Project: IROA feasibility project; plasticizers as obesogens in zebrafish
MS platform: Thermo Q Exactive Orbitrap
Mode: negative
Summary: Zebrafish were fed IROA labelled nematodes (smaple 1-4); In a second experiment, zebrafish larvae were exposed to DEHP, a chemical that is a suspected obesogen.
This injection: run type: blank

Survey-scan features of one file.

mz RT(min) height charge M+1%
92.928 6.81 1.1e4 - -
251.079 6.81 8.6e3 - -
127.999 6.81 1.4e4 - -
96.009 6.82 6.9e4 1 5
155.047 6.82 5.2e4 - -
90.009 6.82 1.3e4 - -
112.979 6.82 1.2e4 - -
216.062 6.82 1.1e4 - -
176.057 6.82 1.1e4 - -
167.046 6.82 1.8e4 - -
168.078 6.82 9.6e3 - -
114.031 6.83 9.2e3 - -
263.939 6.83 8.8e3 - -
93.028 6.83 9.3e3 - -
140.035 6.83 1.2e4 - -
269.053 6.83 1.2e4 - -
113.111 6.83 9.3e3 - -
88.899 6.84 3.3e4 - -
138.039 6.84 9.9e3 - -
128.047 6.84 9.1e3 - -
200.934 6.85 1.2e4 - -
131.046 6.85 2.2e4 - -
162.040 6.85 1.4e4 - -
197.963 6.86 1.1e4 - -
126.039 6.86 1.1e4 - -
184.036 6.86 1.9e4 - -
89.024 6.86 3.3e4 - -
166.026 6.86 1.5e4 - -
225.063 6.86 1.4e4 - -
258.037 6.86 9.4e3 - -
283.069 6.87 1.8e4 - -
192.042 6.87 1.2e4 - -
134.009 6.87 1.1e4 - -
143.046 6.88 5.4e4 - -
168.041 6.88 4.0e4 - -
124.028 6.88 3.1e4 - -
194.057 6.88 3.0e4 - -
265.057 6.88 1.3e4 - -
165.042 6.88 1.3e4 - -
150.983 6.88 1.0e4 - -
136.015 6.89 1.4e4 - -
219.893 6.89 2.0e4 - -
200.934 6.89 1.4e4 - -
217.998 6.89 9.9e3 - -
92.007 6.90 7.2e4 - -
328.908 6.90 9.4e3 - -
207.089 6.91 9.9e3 - -
114.031 6.91 8.6e3 - -
157.979 6.91 1.2e4 - -
85.012 6.91 1.1e4 - -
255.073 6.91 1.0e4 - -
198.051 6.91 3.2e4 - -
170.057 6.91 3.0e4 - -
267.074 6.91 1.1e4 - -
115.023 6.91 1.1e4 - -
141.067 6.91 1.0e4 - -
294.886 6.91 8.4e3 - -
88.901 6.92 2.1e4 - -
253.058 6.92 1.6e4 - -
96.020 6.92 1.0e4 - -
112.023 6.92 8.7e3 - -
90.980 6.93 1.3e4 - -
181.025 6.93 1.2e4 - -
224.068 6.93 1.0e4 - -
93.991 6.93 1.0e4 - -
153.050 6.93 1.2e4 - -
156.041 6.94 3.0e4 - -
160.976 6.94 1.3e4 - -
206.972 6.94 1.2e4 - -
186.002 6.94 1.1e4 - -
169.062 6.94 1.0e4 - -
72.008 6.94 1.3e4 - -
195.040 6.94 8.5e3 - -
91.094 6.95 9.8e3 - -
145.062 6.95 1.4e4 - -
295.068 6.95 1.2e4 - -
224.031 6.95 9.8e3 - -
127.015 6.96 5.8e4 - -
251.079 6.96 1.0e4 - -
95.025 6.96 5.8e4 - -
157.062 6.97 1.8e4 - -
203.032 6.97 9.1e3 - -
150.031 6.97 3.6e4 - -
226.966 6.97 1.2e4 - -
195.986 6.97 1.1e4 - -
88.040 6.97 1.0e4 - -
85.012 6.98 1.1e4 - -
90.009 6.98 1.1e4 - -
231.956 6.98 1.0e4 - -
97.040 6.98 6.2e4 - -
95.025 6.98 5.6e4 - -
89.010 6.98 4.4e4 - -
197.068 6.98 1.1e4 - -
241.058 6.98 9.4e3 - -
239.042 6.98 8.9e3 - -
137.047 6.99 2.0e4 - -
112.040 6.99 1.9e4 - -
87.020 6.99 1.7e4 - -
128.010 6.99 1.3e4 - -
101.024 6.99 1.1e4 - -
129.056 6.99 1.4e4 - -
110.025 7.00 4.5e4 - -
182.057 7.00 4.2e4 - -
205.073 7.00 1.6e4 - -
239.078 7.00 1.1e4 - -
249.063 7.00 1.1e4 - -
92.007 7.00 7.1e4 - -
89.075 7.00 3.8e4 - -
88.899 7.00 2.5e4 - -
200.068 7.00 1.6e4 - -
195.053 7.00 1.6e4 - -
151.051 7.00 1.5e4 - -
91.093 7.00 1.2e4 - -
110.044 7.00 1.2e4 - -
113.110 7.00 9.7e3 - -
82.029 7.01 2.8e4 - -
200.985 7.01 1.1e4 - -
120.020 7.01 2.0e4 - -
89.077 7.01 1.9e4 - -
200.934 7.02 1.0e4 - -
127.999 7.03 9.2e3 - -
112.955 7.03 9.2e3 - -
127.051 7.03 6.8e4 - -
89.010 7.04 3.7e4 - -
173.046 7.04 1.1e4 - -
113.017 7.04 1.1e4 - -
92.974 7.04 9.2e3 - -
112.989 7.05 4.3e4 - -
160.976 7.05 1.3e4 - -
154.947 7.05 8.4e3 - -
154.062 7.05 2.7e4 - -
280.069 7.05 8.6e3 - -
269.053 7.05 8.5e3 - -
207.052 7.06 1.1e4 - -
89.075 7.08 2.6e4 - -
269.855 7.08 8.7e3 - -
88.899 7.08 2.4e4 - -
146.036 7.09 1.7e4 - -
90.980 7.09 1.3e4 - -
187.992 7.09 1.1e4 - -
156.963 7.09 1.1e4 - -
199.007 7.10 2.3e4 - -
157.979 7.10 1.1e4 - -
152.978 7.11 4.5e4 - -
232.944 7.12 9.9e3 - -
212.067 7.12 1.7e4 - -
112.953 7.12 1.0e4 - -
101.024 7.13 1.1e4 - -
111.973 7.13 8.8e3 - -
75.008 7.13 7.7e4 - -
256.955 7.13 8.5e3 - -
108.020 7.13 8.1e4 - -
95.025 7.13 5.3e4 - -
96.009 7.14 5.5e4 - -
89.075 7.14 3.1e4 - -
226.928 7.14 2.3e4 - -
184.072 7.14 1.6e4 - -
91.094 7.14 1.2e4 - -
113.111 7.14 1.1e4 - -
85.012 7.14 1.1e4 - -
88.901 7.14 2.0e4 - -
80.025 7.14 1.3e4 - -
90.009 7.14 1.1e4 - -
94.041 7.14 9.7e3 - -
200.985 7.14 9.0e3 - -
135.031 7.15 1.6e4 - -
96.960 7.15 4.7e4 - -
91.030 7.15 2.6e4 - -
179.057 7.15 2.5e4 - -
191.057 7.15 2.0e4 - -
180.078 7.15 1.1e4 - -
181.073 7.15 1.1e4 - -
132.020 7.15 8.4e3 - -
88.965 7.16 3.1e4 - -
214.047 7.16 1.5e4 - -
221.068 7.16 1.5e4 - -
177.042 7.16 1.1e4 - -
256.902 7.16 8.7e3 - -
138.039 7.16 9.3e3 - -
158.057 7.17 1.0e4 - -
147.031 7.17 8.8e3 - -
95.025 7.17 4.9e4 - -
121.041 7.17 4.1e4 - -
166.062 7.17 3.5e4 - -
105.046 7.17 1.0e4 - -
237.063 7.18 1.7e4 - -
197.940 7.18 1.4e4 - -
181.992 7.18 1.4e4 - -
272.988 7.18 1.1e4 - -
362.874 7.18 8.9e3 - -
294.084 7.19 9.4e3 - -
175.036 7.19 1.3e4 - -
160.052 7.19 1.1e4 - -
126.031 7.19 4.3e4 - -
89.075 7.19 2.7e4 - -
141.067 7.19 1.0e4 - -
110.036 7.20 6.1e4 - -
97.040 7.20 5.9e4 - -
139.051 7.20 3.6e4 - -
119.025 7.20 3.4e4 - -
